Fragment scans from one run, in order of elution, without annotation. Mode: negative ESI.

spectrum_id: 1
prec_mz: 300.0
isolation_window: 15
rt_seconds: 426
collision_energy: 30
data:
  - [119.0, 14]
  - [147.0, 100]
  - [148.0, 3]
  - [175.0, 74]
  - [297.2, 4]

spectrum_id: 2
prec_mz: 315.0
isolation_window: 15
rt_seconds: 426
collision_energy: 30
data:
  - [57.0, 8]
  - [62.0, 10]
  - [87.0, 7]
  - [97.0, 7]
  - [99.0, 7]
  - [119.0, 12]
  - [123.0, 4]
  - [147.0, 49]
  - [151.0, 14]
  - [161.0, 4]
  - [175.0, 33]
  - [178.9, 8]
  - [183.0, 58]
  - [184.0, 8]
  - [189.0, 4]
  - [191.9, 6]
  - [236.9, 3]
  - [309.3, 6]
  - [311.2, 100]
  - [311.3, 7]
  - [312.2, 18]
  - [313.2, 7]

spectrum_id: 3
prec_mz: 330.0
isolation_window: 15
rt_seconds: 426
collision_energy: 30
data:
  - [57.0, 6]
  - [69.0, 11]
  - [75.0, 5]
  - [87.0, 9]
  - [93.0, 6]
  - [147.0, 10]
  - [167.0, 6]
  - [170.0, 4]
  - [175.0, 5]
  - [183.0, 60]
  - [184.0, 7]
  - [236.9, 4]
  - [255.2, 4]
  - [295.2, 5]
  - [311.3, 13]
  - [325.2, 100]
  - [325.3, 12]
  - [326.2, 18]
  - [326.3, 4]
  - [327.3, 69]
  - [328.3, 16]
  - [329.3, 17]

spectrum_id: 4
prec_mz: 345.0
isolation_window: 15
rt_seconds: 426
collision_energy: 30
data:
  - [57.0, 16]
  - [83.0, 9]
  - [87.0, 15]
  - [147.0, 23]
  - [175.0, 14]
  - [181.0, 9]
  - [183.0, 76]
  - [197.0, 9]
  - [220.9, 11]
  - [255.0, 9]
  - [266.9, 11]
  - [283.3, 100]
  - [284.3, 18]
  - [310.9, 13]
  - [311.3, 9]
  - [339.2, 93]
  - [339.3, 11]
  - [339.3, 52]
  - [340.2, 22]
  - [340.3, 14]
  - [343.3, 37]
  - [344.3, 10]

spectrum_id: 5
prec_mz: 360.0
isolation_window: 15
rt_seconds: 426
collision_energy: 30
data:
  - [57.0, 22]
  - [59.0, 21]
  - [87.0, 32]
  - [97.1, 12]
  - [119.0, 23]
  - [131.0, 33]
  - [133.0, 22]
  - [136.9, 20]
  - [147.0, 100]
  - [159.0, 22]
  - [164.9, 19]
  - [175.0, 71]
  - [181.0, 14]
  - [195.0, 15]
  - [196.9, 17]
  - [220.9, 16]
  - [234.9, 15]
  - [236.9, 11]
  - [264.9, 19]
  - [266.9, 17]
  - [312.9, 12]
  - [326.9, 12]

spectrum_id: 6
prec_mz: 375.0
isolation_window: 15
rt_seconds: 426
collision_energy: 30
data:
  - [57.0, 8]
  - [59.0, 4]
  - [81.0, 4]
  - [83.0, 10]
  - [87.0, 5]
  - [97.1, 4]
  - [119.0, 9]
  - [147.0, 100]
  - [175.0, 84]
  - [196.9, 9]
  - [210.1, 11]
  - [236.9, 11]
  - [239.0, 4]
  - [248.9, 3]
  - [264.9, 17]
  - [280.9, 5]
  - [304.9, 16]
  - [308.9, 4]
  - [311.2, 4]
  - [326.9, 9]
  - [340.9, 4]
  - [373.2, 6]

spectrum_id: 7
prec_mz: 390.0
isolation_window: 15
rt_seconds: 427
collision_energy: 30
data:
  - [57.0, 36]
  - [59.0, 20]
  - [83.0, 38]
  - [87.0, 40]
  - [91.8, 20]
  - [97.1, 34]
  - [119.0, 40]
  - [147.0, 100]
  - [161.0, 42]
  - [175.0, 44]
  - [232.9, 22]
  - [236.9, 44]
  - [264.9, 79]
  - [283.3, 41]
  - [325.2, 20]
  - [326.9, 23]
  - [339.2, 26]
  - [340.9, 22]
  - [341.3, 79]
  - [355.2, 31]
  - [369.2, 83]
  - [385.2, 78]

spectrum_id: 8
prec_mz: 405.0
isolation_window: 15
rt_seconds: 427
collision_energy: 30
data:
  - [57.0, 22]
  - [59.0, 18]
  - [87.0, 17]
  - [95.0, 15]
  - [119.0, 26]
  - [121.0, 17]
  - [131.0, 29]
  - [133.0, 21]
  - [136.9, 25]
  - [147.0, 100]
  - [149.0, 30]
  - [159.0, 25]
  - [161.0, 22]
  - [164.9, 23]
  - [175.0, 72]
  - [222.9, 18]
  - [248.9, 17]
  - [250.9, 23]
  - [276.9, 17]
  - [278.9, 26]
  - [399.3, 19]
  - [403.2, 18]

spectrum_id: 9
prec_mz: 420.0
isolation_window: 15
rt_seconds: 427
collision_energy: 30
data:
  - [57.0, 6]
  - [119.0, 31]
  - [131.0, 19]
  - [133.0, 10]
  - [136.9, 6]
  - [147.0, 100]
  - [159.0, 11]
  - [161.0, 23]
  - [164.9, 7]
  - [175.0, 95]
  - [276.9, 13]
  - [283.3, 8]
  - [288.9, 6]
  - [304.9, 10]
  - [381.2, 7]
  - [383.2, 10]
  - [385.2, 8]
  - [387.3, 7]
  - [389.3, 5]
  - [413.2, 41]
  - [414.2, 9]
  - [419.3, 9]

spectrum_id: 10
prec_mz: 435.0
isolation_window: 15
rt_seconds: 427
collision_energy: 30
data:
  - [87.0, 3]
  - [119.0, 8]
  - [147.0, 100]
  - [175.0, 100]
  - [176.0, 5]
  - [264.9, 7]
  - [304.9, 20]
  - [326.9, 3]
  - [434.9, 4]

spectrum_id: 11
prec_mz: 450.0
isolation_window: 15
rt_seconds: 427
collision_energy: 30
data:
  - [57.0, 29]
  - [59.0, 14]
  - [77.0, 11]
  - [87.0, 27]
  - [97.1, 15]
  - [119.0, 16]
  - [147.0, 100]
  - [161.0, 11]
  - [175.0, 73]
  - [236.9, 25]
  - [264.9, 43]
  - [280.9, 12]
  - [283.3, 21]
  - [310.9, 19]
  - [326.9, 12]
  - [328.9, 12]
  - [338.9, 15]
  - [354.9, 19]
  - [366.9, 21]
  - [382.9, 19]
  - [385.2, 13]
  - [424.9, 23]

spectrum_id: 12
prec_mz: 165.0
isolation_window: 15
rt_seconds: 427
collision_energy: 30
data:
  - [69.0, 100]
  - [103.0, 14]
  - [105.0, 6]
  - [119.0, 10]
  - [131.0, 16]
  - [133.0, 13]
  - [136.9, 9]
  - [147.0, 5]

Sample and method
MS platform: Thermo Q Exactive Orbitrap
Material: small molecule standard mixes
Method: negative ion mode, C18 reversed phase
Run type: standard
This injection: pulldowngroup: standards; sample source: standards (STD)
Data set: The native small molecule interaction landscape of transcription factors and essential enzymes in E. coli
Repository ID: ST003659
